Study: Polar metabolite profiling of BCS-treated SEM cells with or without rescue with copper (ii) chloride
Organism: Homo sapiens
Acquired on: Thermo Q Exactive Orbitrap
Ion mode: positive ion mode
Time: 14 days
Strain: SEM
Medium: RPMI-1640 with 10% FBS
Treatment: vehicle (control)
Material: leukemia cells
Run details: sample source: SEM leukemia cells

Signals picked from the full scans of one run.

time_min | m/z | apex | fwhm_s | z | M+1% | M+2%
4.48 | 382.980 | 9.9e4 | 22 | - | - | -
4.48 | 234.097 | 8.7e4 | 28 | - | - | -
4.48 | 90.217 | 7.6e4 | 29 | - | - | -
4.48 | 746.602 | 7.6e4 | 7 | - | - | -
4.48 | 388.340 | 7.1e4 | 15 | - | - | -
4.51 | 139.050 | 2.2e5 | 19 | - | - | -
4.51 | 869.937 | 1.9e5 | 67 | - | - | -
4.51 | 198.087 | 1.7e5 | 48 | - | - | -
4.51 | 251.000 | 1.5e5 | 41 | - | - | -
4.51 | 200.092 | 1.4e5 | 10 | - | - | -
4.51 | 126.074 | 7.7e4 | 15 | - | - | -
4.51 | 142.123 | 7.3e4 | 31 | - | - | -
4.51 | 211.096 | 6.9e4 | 10 | - | - | -
4.53 | 210.134 | 3.6e5 | 20 | - | - | -
4.53 | 218.139 | 2.5e5 | 25 | - | - | -
4.53 | 262.201 | 1.3e5 | 6 | - | - | -
4.53 | 450.586 | 1.2e5 | 23 | - | - | -
4.53 | 403.118 | 1.1e5 | 76 | - | - | -
4.53 | 119.085 | 9.6e4 | 67 | - | - | -
4.53 | 208.169 | 8.8e4 | 22 | - | - | -
4.53 | 169.122 | 6.6e4 | 23 | - | - | -
4.53 | 144.175 | 6.6e4 | 9 | - | - | -
4.56 | 158.190 | 3.9e5 | 16 | - | - | -
4.56 | 147.076 | 3.7e5 | 16 | - | - | -
4.56 | 146.117 | 1.1e5 | 31 | - | - | -
4.56 | 328.010 | 9.6e4 | 77 | - | - | -
4.58 | 111.055 | 4.7e5 | 16 | - | - | -
4.58 | 576.003 | 2.8e5 | 29 | - | - | -
4.58 | 414.050 | 2.6e5 | 26 | - | - | -
4.58 | 205.064 | 1.1e5 | 12 | - | - | -
4.58 | 90.547 | 1.0e5 | 26 | - | - | -
4.58 | 187.054 | 9.0e4 | 17 | - | - | -
4.58 | 154.050 | 8.4e4 | 13 | - | - | -
4.58 | 792.944 | 7.9e4 | 17 | - | - | -
4.58 | 84.044 | 7.4e4 | 42 | - | - | -
4.58 | 216.195 | 6.6e4 | 19 | - | - | -
4.61 | 157.061 | 2.0e5 | 28 | - | - | -
4.61 | 413.951 | 1.5e5 | 12 | - | - | -
4.61 | 418.119 | 1.5e5 | 10 | - | - | -
4.61 | 90.217 | 1.0e5 | 100 | - | - | -
4.61 | 260.076 | 9.6e4 | 42 | - | - | -
4.61 | 118.088 | 8.1e4 | 12 | - | - | -
4.61 | 235.169 | 8.0e4 | 10 | - | - | -
4.61 | 125.096 | 6.7e4 | 16 | - | - | -
4.63 | 409.950 | 1.3e5 | 10 | - | - | -
4.63 | 206.066 | 9.3e4 | 48 | - | - | -
4.63 | 116.143 | 9.1e4 | 77 | - | - | -
4.63 | 372.318 | 8.7e4 | 25 | - | - | -
4.63 | 330.336 | 7.7e4 | 10 | - | - | -
4.63 | 201.123 | 7.6e4 | 13 | - | - | -
4.63 | 217.107 | 7.6e4 | 29 | - | - | -
4.63 | 123.117 | 6.4e4 | 50 | - | - | -
4.63 | 107.386 | 6.3e4 | 10 | - | - | -
4.65 | 228.232 | 1.3e5 | 146 | - | - | -
4.65 | 242.066 | 1.0e5 | 32 | - | - | -
4.65 | 117.070 | 8.2e4 | 17 | - | - | -
4.65 | 135.117 | 7.7e4 | 10 | - | - | -
4.65 | 127.112 | 7.1e4 | 34 | - | - | -
4.65 | 157.086 | 6.5e4 | 38 | - | - | -
4.68 | 155.034 | 3.9e5 | 44 | - | - | -
4.68 | 180.065 | 2.8e5 | 16 | - | - | -
4.68 | 396.959 | 1.4e5 | 67 | - | - | -
4.68 | 195.088 | 7.0e4 | 38 | - | - | -
4.68 | 356.278 | 6.3e4 | 12 | - | - | -
4.70 | 162.055 | 2.3e5 | 15 | - | - | -
4.70 | 409.941 | 2.0e5 | 17 | - | - | -
4.70 | 150.000 | 1.1e5 | 52 | - | - | -
4.70 | 174.057 | 1.0e5 | 36 | - | - | -
4.70 | 244.053 | 8.1e4 | 20 | - | - | -
4.70 | 198.076 | 6.3e4 | 13 | - | - | -
4.73 | 577.005 | 9.9e4 | 10 | - | - | -
4.73 | 179.064 | 8.2e4 | 17 | - | - | -
4.73 | 293.195 | 7.9e4 | 32 | - | - | -
4.73 | 336.326 | 7.8e4 | 29 | - | - | -
4.73 | 410.993 | 7.6e4 | 16 | - | - | -
4.73 | 267.050 | 6.9e4 | 13 | - | - | -
4.73 | 388.339 | 6.2e4 | 15 | - | - | -
4.75 | 130.050 | 2.7e5 | 44 | - | - | -
4.75 | 193.083 | 1.5e5 | 15 | - | - | -
4.75 | 151.112 | 1.1e5 | 50 | - | - | -
4.75 | 189.087 | 1.0e5 | 60 | - | - | -
4.75 | 362.155 | 1.0e5 | 31 | - | - | -
4.75 | 280.099 | 8.8e4 | 10 | - | - | -
4.75 | 185.117 | 8.6e4 | 41 | - | - | -
4.75 | 229.154 | 7.9e4 | 15 | - | - | -
4.75 | 287.221 | 7.6e4 | 16 | - | - | -
4.75 | 235.153 | 6.2e4 | 31 | - | - | -
4.78 | 173.044 | 6.0e5 | 42 | - | - | -
4.78 | 184.097 | 1.4e5 | 74 | - | - | -
4.78 | 158.117 | 1.2e5 | 34 | - | - | -
4.78 | 178.050 | 9.5e4 | 58 | - | - | -
4.78 | 198.112 | 8.5e4 | 35 | - | - | -
4.78 | 136.087 | 7.3e4 | 12 | - | - | -
4.78 | 71.085 | 6.2e4 | 17 | - | - | -
4.80 | 192.087 | 1.9e5 | 28 | - | - | -
4.80 | 165.066 | 9.5e4 | 29 | - | - | -
4.80 | 258.169 | 8.2e4 | 13 | - | - | -
4.80 | 131.085 | 6.9e4 | 22 | - | - | -
4.82 | 120.065 | 8.0e5 | 47 | - | - | -
4.82 | 241.154 | 3.2e5 | 26 | - | - | -
4.82 | 245.095 | 2.0e5 | 34 | - | - | -
4.82 | 382.015 | 1.6e5 | 120 | - | - | -
4.82 | 546.029 | 1.4e5 | 42 | - | - | -
4.82 | 569.171 | 1.3e5 | 92 | - | - | -
4.82 | 177.054 | 8.4e4 | 25 | - | - | -
4.82 | 169.061 | 8.3e4 | 10 | - | - | -
4.82 | 493.980 | 8.2e4 | 20 | - | - | -
4.82 | 114.055 | 6.7e4 | 13 | - | - | -
4.85 | 162.076 | 4.2e5 | 23 | - | - | -
4.85 | 215.139 | 1.5e5 | 13 | - | - | -
4.85 | 382.980 | 1.1e5 | 29 | - | - | -
4.87 | 187.180 | 6.7e5 | 16 | 1 | 15 | -
4.87 | 179.034 | 1.1e5 | 16 | - | - | -
4.87 | 401.985 | 6.7e4 | 13 | - | - | -
4.87 | 154.050 | 6.6e4 | 22 | - | - | -
4.90 | 414.027 | 5.9e5 | 15 | - | - | -
4.90 | 545.037 | 2.5e5 | 51 | - | - | -
4.90 | 128.101 | 1.8e5 | 7 | - | - | -
4.90 | 395.993 | 1.5e5 | 127 | - | - | -
4.90 | 222.122 | 1.1e5 | 9 | - | - | -
4.90 | 87.044 | 6.7e4 | 9 | - | - | -
4.92 | 245.113 | 1.0e5 | 29 | - | - | -
4.92 | 132.102 | 8.6e4 | 13 | - | - | -
4.95 | 184.060 | 9.6e4 | 66 | - | - | -
4.95 | 235.169 | 8.9e4 | 10 | - | - | -
4.97 | 243.097 | 1.3e5 | 39 | - | - | -
4.97 | 338.342 | 8.5e4 | 38 | - | - | -
4.97 | 396.199 | 7.1e4 | 12 | - | - | -
4.97 | 99.055 | 6.4e4 | 12 | - | - | -
4.99 | 231.097 | 7.3e5 | 31 | 1 | 11 | -
4.99 | 221.121 | 6.5e5 | 76 | - | - | -
4.99 | 202.090 | 2.3e5 | 23 | - | - | -
4.99 | 398.009 | 2.2e5 | 101 | - | - | -
4.99 | 123.055 | 2.0e5 | 19 | - | - | -
4.99 | 188.111 | 1.8e5 | 28 | - | - | -
4.99 | 90.547 | 1.0e5 | 15 | - | - | -
5.02 | 243.061 | 1.2e5 | 114 | - | - | -
5.02 | 132.065 | 1.0e5 | 23 | - | - | -
5.04 | 282.115 | 9.8e4 | 28 | - | - | -
5.04 | 434.332 | 9.7e4 | 41 | - | - | -
5.04 | 181.122 | 6.7e4 | 22 | - | - | -
5.07 | 409.950 | 2.2e5 | 12 | - | - | -
5.07 | 418.119 | 2.2e5 | 12 | - | - | -
5.07 | 199.071 | 1.1e5 | 17 | - | - | -
5.07 | 604.056 | 1.1e5 | 10 | - | - | -
5.07 | 211.096 | 9.1e4 | 57 | - | - | -
5.07 | 142.123 | 7.2e4 | 38 | - | - | -
5.07 | 222.122 | 7.0e4 | 15 | - | - | -
5.07 | 356.278 | 6.5e4 | 10 | - | - | -
5.07 | 320.045 | 6.4e4 | 16 | - | - | -
5.07 | 173.081 | 6.2e4 | 7 | - | - | -
5.09 | 131.049 | 1.5e5 | 29 | - | - | -
5.09 | 103.054 | 1.4e5 | 20 | - | - | -
5.09 | 129.110 | 1.2e5 | 7 | - | - | -
5.09 | 172.169 | 1.2e5 | 71 | - | - | -
5.09 | 410.993 | 9.1e4 | 9 | - | - | -
5.09 | 152.107 | 8.6e4 | 23 | - | - | -
5.09 | 276.195 | 8.6e4 | 12 | - | - | -
5.09 | 168.065 | 8.6e4 | 52 | - | - | -
5.09 | 202.017 | 6.8e4 | 17 | - | - | -
5.12 | 234.149 | 8.5e4 | 25 | - | - | -
5.12 | 811.007 | 6.3e4 | 16 | - | - | -
5.12 | 133.101 | 6.2e4 | 15 | - | - | -
5.12 | 172.141 | 6.1e4 | 26 | - | - | -
5.14 | 124.085 | 2.9e5 | 17 | - | - | -
5.14 | 158.090 | 2.7e5 | 20 | - | - | -
5.14 | 173.038 | 1.3e5 | 19 | - | - | -
5.14 | 172.080 | 1.0e5 | 28 | - | - | -
5.14 | 91.054 | 9.7e4 | 58 | - | - | -
5.14 | 506.255 | 9.1e4 | 12 | - | - | -
5.14 | 279.180 | 6.3e4 | 19 | - | - | -
5.14 | 90.330 | 6.2e4 | 36 | - | - | -
5.16 | 185.092 | 7.2e5 | 28 | - | - | -
5.16 | 572.082 | 4.6e5 | 17 | 1 | 21 | -
5.16 | 103.500 | 4.6e5 | 74 | - | - | -
5.16 | 380.983 | 2.6e5 | 50 | - | - | -
5.16 | 118.065 | 2.0e5 | 26 | - | - | -
5.16 | 112.039 | 1.4e5 | 20 | - | - | -
5.16 | 114.073 | 1.2e5 | 17 | - | - | -
5.16 | 581.008 | 1.1e5 | 67 | - | - | -
5.16 | 115.075 | 1.1e5 | 26 | - | - | -
5.16 | 169.019 | 9.1e4 | 23 | - | - | -
5.16 | 125.096 | 9.0e4 | 36 | - | - | -
5.16 | 109.101 | 8.0e4 | 19 | - | - | -
5.16 | 103.999 | 7.7e4 | 47 | - | - | -
5.16 | 202.493 | 7.3e4 | 17 | - | - | -
5.16 | 93.070 | 7.3e4 | 20 | - | - | -
5.16 | 330.007 | 7.2e4 | 13 | - | - | -
5.16 | 191.027 | 6.5e4 | 17 | - | - | -
5.19 | 111.081 | 6.1e5 | 19 | - | - | -
5.19 | 140.079 | 3.1e5 | 20 | - | - | -
5.19 | 562.055 | 2.5e5 | 20 | - | - | -
5.19 | 778.965 | 1.3e5 | 87 | - | - | -
5.19 | 178.118 | 1.3e5 | 19 | - | - | -
5.19 | 199.116 | 1.2e5 | 20 | - | - | -
5.19 | 217.140 | 9.0e4 | 22 | - | - | -
5.19 | 217.107 | 8.9e4 | 33 | - | - | -
5.19 | 151.112 | 8.7e4 | 39 | - | - | -
5.19 | 136.105 | 8.5e4 | 13 | - | - | -
5.19 | 153.127 | 6.4e4 | 9 | - | - | -
